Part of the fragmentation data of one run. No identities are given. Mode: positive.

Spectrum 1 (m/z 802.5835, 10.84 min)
```text
158.9416;2.0
175.1120;1.8
226.9306;13.1
294.9297;2.3
362.9161;9.1
389.2430;1.8
430.9134;1.8
447.2830;1.5
448.3044;1.6
467.0979;2.0
542.1120;1.9
597.9272;2.0
598.4234;1.8
799.6504;3.3
800.6558;1.9
802.5834;100.0
```

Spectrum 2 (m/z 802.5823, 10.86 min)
```text
132.9599;1.4
226.9352;6.1
294.9283;1.9
296.9797;1.7
323.2833;1.6
324.2885;1.2
359.0464;1.2
362.9179;2.1
367.2294;1.1
379.0746;1.2
430.9140;2.1
667.0115;1.4
767.5501;1.1
799.5529;1.4
800.5840;1.3
802.5818;100.0
```

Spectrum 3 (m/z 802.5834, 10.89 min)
```text
158.9410;3.4
175.1119;1.3
226.9338;17.7
227.9322;1.0
274.1690;1.0
319.2343;0.9
323.2839;2.1
362.9138;2.0
389.2393;1.8
430.9119;1.9
467.0993;2.5
496.9807;1.0
735.2877;1.0
798.8875;1.2
800.6208;1.3
800.9810;1.0
802.5836;100.0
```

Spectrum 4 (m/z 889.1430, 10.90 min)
```text
99.0488;2.3
149.0211;2.1
226.9353;6.3
321.2684;2.3
429.0946;2.4
447.8989;2.1
514.9917;2.3
887.6344;3.9
889.1401;100.0
```

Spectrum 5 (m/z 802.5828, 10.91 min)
```text
64.9389;0.8
117.0625;0.8
157.0803;1.4
158.9386;1.4
175.1106;1.1
226.9326;8.6
233.1575;0.8
264.1809;0.8
273.1702;1.1
292.9484;1.4
323.2825;3.1
362.9162;3.5
381.3344;1.1
389.2366;0.8
430.9117;1.9
448.2920;1.1
541.1129;1.7
542.1097;1.1
626.9284;0.9
661.9483;0.9
703.1403;0.8
799.0607;0.8
800.6199;1.7
802.5827;100.0
```

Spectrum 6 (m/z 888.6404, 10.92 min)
```text
117.0633;2.2
157.0936;2.6
186.1050;2.1
226.9313;7.9
289.1996;1.9
321.2712;2.1
447.2972;1.9
885.7421;2.4
885.9547;1.8
886.7310;2.3
888.6393;100.0
```

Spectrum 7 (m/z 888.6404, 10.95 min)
```text
157.0960;1.9
215.1258;1.7
226.9328;2.4
362.9175;1.8
479.0064;1.3
505.3446;1.4
886.1562;1.2
886.6699;1.4
886.9499;1.3
888.6401;100.0
```

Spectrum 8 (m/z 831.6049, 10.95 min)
```text
157.0785;2.3
226.9341;14.5
294.9258;2.2
323.2863;2.6
362.9176;3.1
390.2524;1.9
420.8820;1.9
505.3328;2.2
693.5944;2.0
829.6531;2.1
829.7145;2.2
831.6037;100.0
```

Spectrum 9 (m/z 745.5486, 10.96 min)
```text
200.9322;5.8
226.9331;7.5
255.1443;2.1
325.3013;3.9
336.9157;3.8
505.3216;2.2
745.5494;100.0
```

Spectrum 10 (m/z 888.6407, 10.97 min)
```text
157.0778;1.6
157.0971;1.4
158.9397;2.6
226.9326;8.5
346.2491;1.5
389.2458;1.5
405.2996;1.2
505.3381;1.6
859.6348;1.2
888.6411;100.0
```

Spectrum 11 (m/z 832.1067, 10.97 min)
```text
158.9421;3.1
226.9327;12.7
323.2975;2.0
324.2812;2.1
362.9219;1.6
372.2314;1.5
760.9996;1.3
802.5786;4.0
803.0934;1.7
803.5784;1.3
829.0755;1.3
830.5933;7.3
832.1083;100.0
```

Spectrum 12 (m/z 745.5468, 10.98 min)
```text
117.0596;3.2
158.9390;2.5
186.1048;2.7
200.9336;3.5
226.9400;2.1
270.9692;1.6
325.2981;6.4
336.9155;1.7
408.2658;1.6
430.9069;1.8
597.4717;1.9
679.4515;2.2
743.0463;1.6
745.5485;100.0
```

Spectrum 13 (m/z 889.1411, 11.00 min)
```text
117.0615;1.1
157.0779;1.2
226.9320;4.7
233.1553;1.4
243.9246;1.1
321.2672;2.0
352.8945;1.0
379.9120;1.4
404.2943;1.9
614.9955;1.3
751.0388;1.1
822.9902;1.0
887.1680;1.3
889.1428;100.0
```

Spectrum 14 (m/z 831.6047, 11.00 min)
```text
90.9483;1.1
99.0509;1.3
158.9385;1.4
170.0119;1.2
216.9077;2.8
226.9339;9.5
323.2820;2.2
324.2845;1.0
348.2412;1.0
362.9136;1.3
389.2396;1.0
420.8754;1.1
459.1323;1.0
488.8728;1.7
557.0245;1.1
626.9602;1.1
802.5845;2.3
828.1655;1.0
831.6037;100.0
```

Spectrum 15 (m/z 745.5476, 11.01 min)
```text
139.0170;1.3
158.9408;1.8
200.9304;2.2
226.9333;6.3
270.9645;2.8
325.2988;5.1
326.3046;1.5
336.9188;4.6
387.2150;1.6
401.0150;1.2
403.0594;1.4
406.9469;1.6
745.5474;100.0
```

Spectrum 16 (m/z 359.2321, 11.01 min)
```text
90.9440;19.9
158.9388;18.1
226.9337;9.3
357.1941;5.9
359.2316;100.0
```

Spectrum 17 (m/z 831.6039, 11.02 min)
```text
158.9376;0.9
175.1097;1.3
186.1007;0.9
226.9335;6.9
227.9398;1.0
244.1479;1.3
268.9468;1.0
323.2818;3.6
362.9149;3.0
389.2367;0.9
424.9232;0.9
447.2842;1.2
497.0334;0.9
559.5172;0.8
579.0149;0.9
802.5741;1.3
803.0825;2.1
803.5683;1.3
829.1136;1.0
829.8184;1.1
831.6036;100.0
```

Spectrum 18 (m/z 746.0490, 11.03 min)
```text
200.9332;1.6
226.9326;5.5
287.0775;1.7
325.2996;4.9
336.9156;1.8
373.2414;1.4
512.9951;1.3
603.4010;1.3
716.5394;1.2
744.5031;1.4
746.0486;100.0
```

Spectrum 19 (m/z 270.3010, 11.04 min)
```text
69.0343;3.5
102.0941;3.2
114.0980;3.0
132.9613;5.6
184.1821;2.8
186.1993;22.3
187.2074;3.4
226.2351;17.8
268.2469;6.5
270.2997;100.0
```

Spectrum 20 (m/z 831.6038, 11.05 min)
```text
117.0633;0.7
157.0801;0.8
158.9407;1.6
175.1107;1.2
186.1072;1.0
226.9341;3.1
244.1493;0.8
323.2823;2.9
324.2971;1.2
354.8939;0.8
362.9171;2.0
363.9267;0.6
438.1837;0.6
559.5093;0.7
572.7169;0.6
603.0810;0.6
690.4907;0.6
720.0496;0.6
767.8452;0.6
781.8654;0.7
797.0947;0.6
802.5723;1.1
803.0948;0.6
803.5733;0.9
829.2440;0.6
829.6310;0.8
831.6031;100.0
```

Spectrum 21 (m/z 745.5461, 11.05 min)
```text
158.9412;2.8
175.0094;1.0
175.1118;1.0
186.1082;1.4
226.9343;3.9
268.9500;1.7
269.9414;1.0
325.2993;2.3
326.2925;1.4
340.0044;1.2
362.9158;1.7
404.9219;1.0
405.9189;1.0
603.9185;1.0
711.2178;1.0
743.7198;1.3
745.5464;100.0
```

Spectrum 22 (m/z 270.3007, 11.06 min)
```text
102.0987;3.8
132.9583;6.3
186.2004;42.3
226.2367;26.2
227.2379;5.5
230.1215;4.2
254.2316;4.2
268.2465;3.9
270.3015;100.0
```

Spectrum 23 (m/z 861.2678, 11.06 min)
```text
99.0479;3.6
117.0592;2.5
175.1120;2.1
186.1015;2.1
226.9305;5.2
247.8135;3.1
404.9068;2.1
438.2710;2.6
467.2985;3.8
496.8208;2.2
505.3273;2.3
525.3418;2.2
554.8700;4.7
563.3750;3.1
583.8901;2.2
612.4293;2.2
612.9054;2.4
641.4532;2.7
724.9905;2.8
737.5046;2.2
797.0305;2.4
831.5989;6.3
832.1003;5.6
856.0484;3.1
859.1133;3.3
859.2200;3.8
859.6150;25.9
861.2698;100.0
```

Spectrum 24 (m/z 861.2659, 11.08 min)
```text
99.0490;2.4
175.1144;2.6
226.9364;6.8
273.1651;2.4
306.1933;2.8
389.2433;2.4
409.2533;2.7
438.2869;2.4
496.3267;2.3
525.3505;2.0
525.8480;3.9
554.8768;2.2
583.3854;2.2
587.5530;2.2
612.4244;2.1
679.4651;2.4
737.5010;2.8
745.5493;2.3
795.5479;2.0
801.5758;2.1
831.6063;7.8
832.0970;2.4
836.9391;2.0
853.6227;2.9
857.7083;2.0
858.6037;2.9
859.6151;36.2
861.2676;100.0
```

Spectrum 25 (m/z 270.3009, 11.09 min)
```text
132.9586;5.3
186.2002;37.8
203.0453;3.3
205.0250;3.1
226.2351;26.0
227.2360;3.3
230.1267;4.4
270.3004;100.0
```

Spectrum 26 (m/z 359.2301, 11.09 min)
```text
90.9435;23.9
156.9641;4.4
158.9412;20.5
226.9333;5.9
359.2303;100.0
```

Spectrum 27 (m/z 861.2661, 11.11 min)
```text
117.0601;2.1
157.0968;2.1
197.0937;1.9
226.9341;4.5
362.9103;2.3
380.2404;2.0
380.7346;2.0
438.2824;2.7
438.7799;2.8
447.2940;2.2
467.3038;2.9
496.8290;2.9
525.3475;2.2
525.8391;2.0
583.3914;4.5
583.8958;2.1
593.0181;2.3
641.4323;2.5
670.9628;2.2
728.5101;2.8
795.5367;2.3
831.6129;10.0
832.1066;7.7
832.6065;2.3
858.6087;3.2
859.1118;2.9
859.6157;20.1
861.2668;100.0
```

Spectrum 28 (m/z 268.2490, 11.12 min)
```text
69.0327;11.6
186.2012;100.0
226.2376;50.9
227.2371;29.8
```

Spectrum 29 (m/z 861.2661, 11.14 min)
```text
117.0639;2.1
158.9389;1.4
175.1102;1.7
198.9378;1.5
226.9329;4.0
267.1580;2.0
342.2097;1.9
389.2372;1.9
409.2675;1.5
438.2849;1.9
467.3015;2.5
496.3257;3.8
525.3535;1.7
554.8649;2.8
612.4042;2.2
621.4268;2.2
655.2312;1.4
679.4681;1.8
699.9847;1.5
786.5674;1.6
831.5967;9.5
832.1132;3.8
832.6038;4.3
859.2625;1.7
859.4677;1.8
859.5281;2.6
859.6124;27.1
861.2668;100.0
```

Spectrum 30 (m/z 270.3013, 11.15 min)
```text
102.0960;6.0
132.9603;3.6
184.1839;3.2
186.2006;32.4
187.2046;4.9
226.2366;18.2
227.2377;6.0
230.1284;3.3
254.2299;4.4
270.3019;100.0
```

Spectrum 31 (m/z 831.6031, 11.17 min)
```text
117.0600;0.9
175.1103;1.0
186.1017;0.8
226.9328;1.4
323.2850;1.6
324.2882;0.6
447.2894;0.6
505.3324;0.5
831.6030;100.0
```

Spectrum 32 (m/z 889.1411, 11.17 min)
```text
87.0072;0.6
99.0452;0.6
117.0607;0.8
186.1035;1.6
215.1250;0.6
226.9344;1.8
244.1498;0.6
321.2720;1.0
375.2682;0.9
447.2923;0.6
447.8974;0.7
505.3301;0.9
767.5728;0.9
859.6257;1.0
860.6182;0.7
886.1458;0.7
887.6326;1.1
889.1397;100.0
```

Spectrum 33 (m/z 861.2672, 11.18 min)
```text
115.0458;1.4
157.0746;1.5
175.1114;1.5
186.1003;1.8
226.9300;2.2
233.1564;2.7
322.1926;1.4
389.2470;1.4
409.2534;2.1
429.2766;1.4
438.2797;2.6
467.3054;1.9
496.3282;4.1
496.8244;2.4
525.3527;1.8
554.3699;2.3
554.8762;1.4
583.3935;1.8
583.9044;2.3
831.6078;13.1
832.1014;6.9
832.6066;2.7
858.2293;1.6
858.5867;1.5
858.8314;1.4
859.0984;2.1
859.6168;22.1
861.2662;100.0
```

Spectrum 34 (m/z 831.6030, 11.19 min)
```text
117.0633;0.8
175.1089;0.8
186.1028;0.8
226.9333;1.0
323.2837;1.6
324.2872;0.5
389.2432;0.6
447.2883;0.7
831.6037;100.0
```

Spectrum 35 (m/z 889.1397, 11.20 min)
```text
99.0507;0.5
175.1113;1.0
226.9324;0.6
321.2686;1.2
375.2738;0.9
376.2831;0.6
389.2436;0.7
404.2915;0.8
505.3335;0.8
679.4623;0.7
795.5409;0.8
886.1689;0.6
886.2847;0.6
886.6508;0.9
887.1606;0.6
887.6223;1.5
889.1403;100.0
```

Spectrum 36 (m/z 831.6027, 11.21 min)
```text
117.0628;0.7
175.1120;0.7
186.1048;0.6
226.9349;1.0
233.1589;0.6
323.2850;2.2
831.6024;100.0
```

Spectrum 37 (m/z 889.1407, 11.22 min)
```text
117.0590;0.6
157.0977;0.5
186.1031;1.3
226.9335;1.1
233.1588;0.6
313.1815;0.5
321.2709;1.5
375.7894;0.6
389.2444;0.7
404.7966;0.7
621.4168;1.0
853.5850;0.6
886.1680;0.6
886.5930;0.7
887.1082;0.7
887.6296;2.1
889.1393;100.0
```

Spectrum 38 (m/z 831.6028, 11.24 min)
```text
117.0623;0.6
175.1104;0.7
186.1018;0.5
226.9319;0.6
323.2824;1.5
829.6245;0.6
831.6028;100.0
```

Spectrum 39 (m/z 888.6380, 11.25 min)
```text
99.0523;0.6
117.0630;0.6
157.0970;0.9
175.1102;1.0
226.9331;1.6
233.1574;0.6
244.1539;0.6
321.2701;1.2
346.2463;1.0
346.7499;0.6
389.2426;0.7
433.3145;0.6
505.3307;0.8
587.5438;0.8
862.2573;0.5
886.1617;0.6
886.6625;0.7
888.6376;100.0
```

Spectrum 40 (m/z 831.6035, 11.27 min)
```text
117.0618;0.6
175.1102;0.5
226.9323;0.6
323.2831;1.7
831.6035;100.0
```

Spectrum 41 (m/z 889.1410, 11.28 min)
```text
175.1123;0.8
186.1023;1.0
226.9350;0.8
317.7314;0.5
321.2694;1.2
362.9171;0.5
375.2694;0.7
389.2408;0.7
447.2881;0.6
587.5490;0.6
884.6448;0.5
887.6335;1.5
889.1389;100.0
```

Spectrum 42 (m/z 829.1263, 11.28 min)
```text
101.0643;13.9
117.0611;25.3
157.0809;25.0
175.1111;39.3
186.1033;37.1
215.1262;28.7
226.9337;40.8
244.1493;21.7
265.2355;12.3
313.1860;17.0
323.2837;100.0
324.2824;13.5
331.1967;18.5
381.3365;19.3
389.2449;22.2
447.2843;32.1
448.2918;14.8
505.3324;18.7
545.3724;26.0
563.3807;13.1
690.4656;28.8
690.9755;20.2
738.5097;13.0
825.5831;17.2
826.6021;12.7
827.6191;13.1
829.1210;14.3
```

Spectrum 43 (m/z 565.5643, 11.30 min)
```text
90.9439;5.9
158.9398;24.4
226.9335;46.5
227.9366;2.1
281.2821;15.9
282.2657;100.0
283.2685;21.9
284.2722;3.7
299.2938;18.4
300.2958;6.1
309.3137;16.8
310.2980;91.2
311.3039;21.2
327.3250;22.2
328.3304;4.1
563.3709;2.3
565.5690;7.2
```

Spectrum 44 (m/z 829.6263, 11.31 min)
```text
80.9977;21.6
99.0487;12.9
117.0612;14.6
157.0809;30.8
158.9423;15.4
175.1116;43.9
186.1022;46.6
226.9336;26.0
233.1573;24.0
244.1477;30.9
273.1743;16.0
291.2043;19.3
313.1840;14.5
323.2845;100.0
324.2862;20.2
389.2397;27.7
447.2894;21.8
545.3643;18.0
563.3753;15.0
690.4727;20.2
769.5759;18.7
797.0962;15.1
829.6176;28.0
```

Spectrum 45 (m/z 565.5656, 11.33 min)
```text
90.9442;14.6
156.9653;3.6
158.9398;49.7
159.9435;2.5
226.9328;69.0
227.9373;5.2
281.2823;20.3
282.2646;93.9
283.2700;19.6
295.0729;2.8
299.2935;34.6
300.2990;4.0
309.3160;22.6
310.2990;100.0
311.3004;21.0
312.3077;3.3
327.3264;18.1
328.3269;4.2
361.1087;2.4
362.9146;2.5
562.4948;2.0
563.3838;3.0
565.5626;8.0
```

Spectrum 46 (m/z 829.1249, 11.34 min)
```text
117.0617;20.6
157.0784;37.9
157.0956;21.4
175.1098;42.3
186.1026;33.3
226.9325;22.8
233.1569;18.6
244.1529;15.8
302.1983;10.9
323.2822;100.0
324.2831;16.1
381.3259;15.4
389.2412;21.6
447.2864;23.4
505.3340;24.0
545.3708;10.0
563.3754;13.7
679.4703;14.2
690.4730;13.7
690.9784;11.9
769.5856;12.2
797.0701;14.0
827.6216;13.2
829.1349;15.4
```

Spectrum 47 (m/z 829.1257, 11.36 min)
```text
99.0489;22.8
117.0624;27.2
157.0797;10.9
175.1107;21.0
176.1125;8.4
186.1009;28.5
206.1200;13.8
226.9353;17.3
234.1567;11.0
244.1529;13.6
291.2060;11.2
313.1808;7.8
323.2832;100.0
324.2906;28.7
389.2497;19.7
447.2841;12.0
448.2909;9.2
487.3224;12.7
505.3372;14.8
690.4803;8.8
690.9804;16.1
769.5771;7.9
829.1205;22.0
```

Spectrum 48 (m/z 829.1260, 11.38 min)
```text
117.0618;49.2
157.0808;14.8
157.0939;13.9
159.1146;12.5
175.1087;38.7
186.1025;36.3
215.1272;16.4
226.9338;24.4
233.1632;15.5
244.1492;14.3
302.1928;13.2
323.2829;100.0
324.2856;25.7
331.1953;14.2
371.2343;12.8
381.3293;15.3
389.2452;12.6
390.2499;9.9
447.2908;21.7
505.3327;19.9
563.3782;11.3
564.3715;9.9
621.4175;14.7
690.4719;21.5
690.9719;12.9
769.5979;11.7
797.1065;10.6
829.1185;17.3
```

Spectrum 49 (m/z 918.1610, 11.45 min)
```text
80.9959;1.7
151.0495;1.2
226.9371;3.7
318.2186;1.2
430.9072;1.9
782.1843;1.6
783.1956;1.4
831.5999;5.8
832.0994;3.2
832.5903;1.5
833.1112;1.2
837.2833;1.2
861.2581;1.5
861.6165;1.4
888.6433;4.1
889.1468;3.6
889.6400;1.9
914.1597;1.6
914.6449;1.4
915.6663;3.0
916.1115;1.3
916.2082;1.2
916.6442;7.1
918.1613;100.0
```

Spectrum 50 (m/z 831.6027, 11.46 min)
```text
117.0620;0.6
323.2843;1.3
389.2433;0.5
831.6031;100.0
```

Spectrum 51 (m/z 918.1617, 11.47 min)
```text
175.1073;1.5
226.9321;2.9
302.7002;1.1
321.2763;3.2
346.2602;1.2
362.9131;1.3
375.2676;1.9
782.1815;1.9
831.6074;2.4
832.0974;2.8
833.1007;1.1
860.9311;1.3
888.6288;4.3
889.1470;3.5
889.6429;1.4
914.6517;2.0
915.1952;1.5
915.6783;1.6
916.6456;4.9
918.1629;100.0
```

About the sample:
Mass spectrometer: maXis
Study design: Cyanobacteria crude extracts and solid-phase extraction (SPE) fractions were analysed by LC-MS/MS for molecular networking. The runs include extracts, fractions, pooled QC and methanol blanks, with no designed comparison between conditions.
Sample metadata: run type: blank; method: C18 reversed phase, ESI, maXis Q-TOF
Project: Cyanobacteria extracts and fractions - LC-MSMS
